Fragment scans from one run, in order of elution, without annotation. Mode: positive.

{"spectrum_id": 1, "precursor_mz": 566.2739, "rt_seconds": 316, "masses": [297.109, 120.976, 319.048, 223.136, 275.135, 187.169, 225.978, 297.166, 120.959, 299.123, 363.210, 459.095, 125.095, 226.101], "heights": [100.0, 14.6, 13.2, 12.8, 12.1, 11.7, 11.7, 11.2, 11.0, 10.6, 10.6, 10.6, 10.1, 9.9]}

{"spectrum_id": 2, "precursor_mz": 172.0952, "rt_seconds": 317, "masses": [172.096, 148.973, 114.093, 154.961, 153.076, 132.005, 155.101, 84.051, 89.941, 107.080, 139.113], "heights": [100.0, 58.3, 44.7, 32.7, 31.0, 28.0, 28.0, 27.4, 25.6, 25.6, 25.6]}

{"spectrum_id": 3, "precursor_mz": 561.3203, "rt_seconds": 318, "masses": [275.130, 120.956, 373.216, 481.286, 292.156, 515.805, 347.120, 189.972, 172.946, 213.970, 425.081, 99.119, 154.929, 245.132], "heights": [100.0, 23.3, 15.1, 15.1, 14.5, 12.3, 11.9, 11.6, 11.2, 11.0, 11.0, 10.7, 10.7, 10.7]}

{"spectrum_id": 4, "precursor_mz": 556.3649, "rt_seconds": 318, "masses": [270.175, 271.179, 227.121, 200.052, 293.167, 153.091, 275.120, 357.084, 427.274, 155.169, 535.857, 521.346, 161.091, 371.241], "heights": [100.0, 29.3, 22.2, 21.2, 20.5, 17.2, 16.8, 16.8, 16.8, 16.5, 16.5, 16.2, 15.8, 14.8]}

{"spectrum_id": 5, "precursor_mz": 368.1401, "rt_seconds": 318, "masses": [268.260, 327.115, 368.139, 154.930, 172.945, 363.125, 291.094, 328.200, 275.137, 335.129, 220.998, 347.202, 351.277, 255.091], "heights": [100.0, 87.4, 81.6, 70.7, 55.2, 51.2, 43.7, 42.5, 37.9, 36.2, 34.5, 32.2, 32.2, 31.0]}

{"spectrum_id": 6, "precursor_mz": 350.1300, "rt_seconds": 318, "masses": [327.114, 101.060, 136.922, 117.963, 312.302, 197.993, 172.948, 178.960, 330.288, 331.116, 154.926, 272.853, 231.105, 116.971], "heights": [100.0, 87.6, 54.5, 52.9, 52.1, 49.6, 48.8, 48.8, 47.9, 47.9, 47.1, 45.5, 44.6, 43.8]}

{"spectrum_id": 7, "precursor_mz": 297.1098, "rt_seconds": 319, "masses": [297.108, 142.936, 257.252, 208.102, 280.262, 239.238, 253.095, 143.932, 197.918, 155.110, 177.157, 221.110, 278.899, 184.160], "heights": [100.0, 28.9, 27.8, 25.3, 24.9, 22.7, 22.7, 21.2, 20.1, 19.8, 18.3, 18.3, 16.8, 15.7]}

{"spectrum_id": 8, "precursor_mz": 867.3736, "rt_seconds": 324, "masses": [453.168, 454.175, 453.029, 455.166, 193.126, 340.299, 291.101, 534.707, 371.237, 223.137, 454.287, 516.162, 758.050, 190.121], "heights": [100.0, 56.5, 26.6, 26.3, 22.9, 21.9, 21.5, 20.9, 19.9, 19.2, 18.9, 18.9, 18.9, 18.5]}

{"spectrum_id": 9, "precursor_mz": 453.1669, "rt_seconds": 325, "masses": [453.168, 295.172, 164.034, 313.199, 427.471, 263.162, 361.247, 451.273, 172.094, 212.089, 434.039, 437.268, 397.173, 177.127], "heights": [100.0, 61.1, 56.2, 43.8, 43.8, 43.0, 43.0, 41.3, 40.5, 40.5, 40.5, 40.5, 38.8, 38.0]}

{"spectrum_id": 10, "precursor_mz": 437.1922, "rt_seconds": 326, "masses": [437.194, 371.264, 279.819, 279.022, 254.996, 219.175, 185.154, 195.120, 285.115, 322.095, 80.947, 338.299, 435.269, 435.370], "heights": [100.0, 29.3, 24.6, 21.8, 21.5, 20.1, 19.8, 19.8, 19.8, 19.5, 18.1, 17.7, 17.7, 17.7]}

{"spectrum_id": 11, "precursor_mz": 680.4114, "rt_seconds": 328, "masses": [437.193, 438.201, 592.066, 184.073, 239.845, 235.142, 267.202, 439.130, 199.119, 394.219, 637.003, 231.955, 236.963, 441.146], "heights": [100.0, 38.1, 11.5, 11.2, 11.2, 11.0, 10.8, 10.8, 10.3, 10.1, 10.1, 9.9, 9.7, 9.7]}

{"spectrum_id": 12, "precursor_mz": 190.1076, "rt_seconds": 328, "masses": [105.123, 154.966, 180.111, 188.098, 159.001, 172.201, 171.108, 155.105, 175.017, 172.092, 190.111, 125.095, 107.035, 167.960], "heights": [100.0, 80.2, 80.2, 79.1, 73.6, 71.4, 69.2, 64.8, 63.7, 62.6, 62.6, 61.5, 60.4, 60.4]}

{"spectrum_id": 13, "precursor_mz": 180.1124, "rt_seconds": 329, "masses": [144.018, 178.044, 180.114, 162.008, 171.106, 161.963, 163.090, 158.981, 121.066, 128.942], "heights": [100.0, 69.9, 68.0, 59.2, 50.5, 46.6, 43.7, 40.8, 38.8, 26.2]}

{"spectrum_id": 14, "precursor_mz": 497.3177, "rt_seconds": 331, "masses": [254.099, 172.096, 434.872, 261.153, 398.120, 223.131, 131.120, 183.168, 245.141, 389.140, 474.129, 477.842, 250.232, 443.174], "heights": [100.0, 48.8, 48.8, 40.0, 38.8, 35.3, 32.9, 32.3, 31.8, 29.4, 29.4, 29.4, 28.8, 28.8]}

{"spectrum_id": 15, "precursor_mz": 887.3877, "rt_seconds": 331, "masses": [887.401, 505.240, 275.154, 827.822, 223.148, 263.152, 643.300, 735.937, 577.357, 710.348, 600.298, 395.147, 433.195, 619.875], "heights": [100.0, 32.1, 30.5, 30.0, 28.9, 28.3, 28.3, 28.3, 27.8, 27.8, 27.3, 26.7, 26.2, 25.1]}

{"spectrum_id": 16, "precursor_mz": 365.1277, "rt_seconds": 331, "masses": [365.126, 275.151, 239.131, 293.169, 257.135, 344.396, 196.926, 347.126, 350.023, 123.113, 329.245, 357.730, 190.949, 341.131], "heights": [100.0, 58.7, 39.3, 24.6, 22.8, 19.9, 19.1, 18.5, 18.5, 17.1, 15.0, 13.9, 13.6, 13.3]}

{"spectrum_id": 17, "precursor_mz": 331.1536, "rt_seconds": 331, "masses": [148.988, 331.150, 141.891, 149.990, 93.067, 173.129, 101.064, 329.319, 150.977, 297.242, 281.118, 179.136, 268.260, 153.089], "heights": [100.0, 27.1, 11.7, 10.3, 9.4, 8.8, 8.0, 7.8, 7.7, 7.4, 7.3, 7.2, 7.0, 6.9]}

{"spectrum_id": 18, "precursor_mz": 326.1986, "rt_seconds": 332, "masses": [183.174, 219.195, 266.211, 268.259, 201.186, 144.030, 95.103, 267.209, 90.024, 243.216, 192.141, 324.254, 184.179, 191.180], "heights": [100.0, 82.7, 60.2, 44.9, 43.9, 42.4, 40.8, 36.7, 35.7, 29.6, 28.1, 28.1, 27.5, 27.5]}

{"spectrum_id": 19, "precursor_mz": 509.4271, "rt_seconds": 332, "masses": [266.206, 111.079, 507.491, 133.102, 165.092, 365.123, 209.070, 353.128, 268.111, 266.251, 267.210, 361.232, 244.221, 183.184], "heights": [100.0, 33.0, 32.0, 31.5, 31.5, 30.5, 27.6, 25.1, 24.1, 23.2, 23.2, 23.2, 22.7, 21.7]}

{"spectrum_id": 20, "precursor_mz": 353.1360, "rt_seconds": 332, "masses": [353.136, 291.176, 214.183, 227.059, 255.165, 153.126, 213.137, 239.134, 329.325, 249.041, 335.126, 350.004, 245.783, 293.232], "heights": [100.0, 33.0, 31.3, 29.7, 29.7, 25.8, 24.7, 23.1, 19.2, 18.1, 15.9, 15.4, 14.3, 12.1]}

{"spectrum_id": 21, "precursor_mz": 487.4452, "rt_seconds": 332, "masses": [244.226, 244.075, 306.258, 331.898, 405.152, 181.049, 245.232, 184.071, 319.130, 123.111, 285.216, 246.835, 227.170, 109.100], "heights": [100.0, 38.4, 37.3, 32.8, 32.2, 31.1, 31.1, 30.5, 29.4, 28.8, 26.6, 25.4, 23.2, 22.0]}

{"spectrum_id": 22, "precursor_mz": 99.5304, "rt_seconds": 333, "masses": [99.529, 79.018, 90.524, 89.440], "heights": [100.0, 82.9, 27.6, 17.1]}

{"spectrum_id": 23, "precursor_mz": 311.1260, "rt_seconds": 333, "masses": [311.126, 87.059, 268.262, 255.171, 140.997, 293.201, 169.067, 227.131, 140.010, 199.075, 259.194, 295.192, 136.915, 137.097], "heights": [100.0, 31.7, 29.8, 26.7, 26.0, 24.0, 22.1, 22.1, 21.8, 20.6, 19.8, 19.8, 18.7, 18.7]}

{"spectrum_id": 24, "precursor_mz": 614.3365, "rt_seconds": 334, "masses": [331.152, 239.194, 314.199, 148.989, 239.131, 265.149, 331.218, 191.139, 120.974, 595.244, 150.986, 333.214, 444.066, 118.084], "heights": [100.0, 86.5, 85.0, 68.4, 57.1, 50.4, 48.1, 47.4, 46.6, 46.6, 45.9, 45.9, 44.4, 43.6]}

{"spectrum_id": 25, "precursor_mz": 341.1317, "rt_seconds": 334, "masses": [341.136, 136.921, 190.960, 147.126, 225.145, 240.241, 172.941, 305.132, 163.075, 107.068, 154.931, 104.070, 265.178, 318.850], "heights": [100.0, 49.8, 37.7, 33.6, 31.4, 29.6, 29.2, 26.9, 26.0, 24.7, 24.2, 23.8, 22.9, 22.4]}

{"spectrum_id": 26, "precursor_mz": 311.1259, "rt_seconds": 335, "masses": [311.123, 268.264, 141.995, 142.938, 95.089, 292.211, 206.120, 234.241, 203.100, 295.223, 261.086, 217.222, 309.201], "heights": [100.0, 61.1, 38.9, 36.5, 34.7, 33.5, 28.7, 28.7, 28.1, 26.3, 25.8, 15.6, 9.0]}

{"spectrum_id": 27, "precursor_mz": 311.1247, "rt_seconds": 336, "masses": [311.126, 225.127, 154.104, 295.219, 120.055, 141.988, 142.938, 185.064, 292.201, 163.108, 184.170, 268.260, 277.208, 217.216], "heights": [100.0, 34.2, 32.1, 30.6, 28.0, 28.0, 27.0, 27.0, 25.4, 23.3, 23.3, 23.3, 22.8, 19.2]}

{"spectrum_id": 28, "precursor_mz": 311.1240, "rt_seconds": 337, "masses": [311.127, 277.218, 309.236, 142.941, 160.947, 155.174, 294.175, 228.072, 241.112, 268.263, 199.066, 237.180, 184.181, 253.143], "heights": [100.0, 35.8, 23.7, 21.9, 18.6, 17.9, 17.6, 16.8, 16.8, 16.1, 15.8, 15.1, 14.7, 14.3]}

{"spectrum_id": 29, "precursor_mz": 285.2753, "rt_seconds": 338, "masses": [193.153, 113.059, 95.087, 225.109, 109.102, 103.074, 267.187, 165.089, 227.094, 241.019, 249.173, 244.128, 121.099, 241.232], "heights": [100.0, 98.6, 90.2, 83.1, 74.7, 73.3, 73.3, 69.0, 69.0, 63.4, 60.6, 54.9, 53.5, 31.0]}

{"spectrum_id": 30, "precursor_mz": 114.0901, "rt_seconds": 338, "masses": [114.090, 102.011, 91.003, 87.046, 103.008], "heights": [100.0, 12.2, 9.0, 8.0, 5.0]}

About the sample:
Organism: Homo sapiens
Mass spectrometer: maXis
Clinical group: healthy
Time: week 0
Treatment: personal products before study
Method: C18 positive ESI, maXis Q-TOF
Material: skin swab, Face
Project: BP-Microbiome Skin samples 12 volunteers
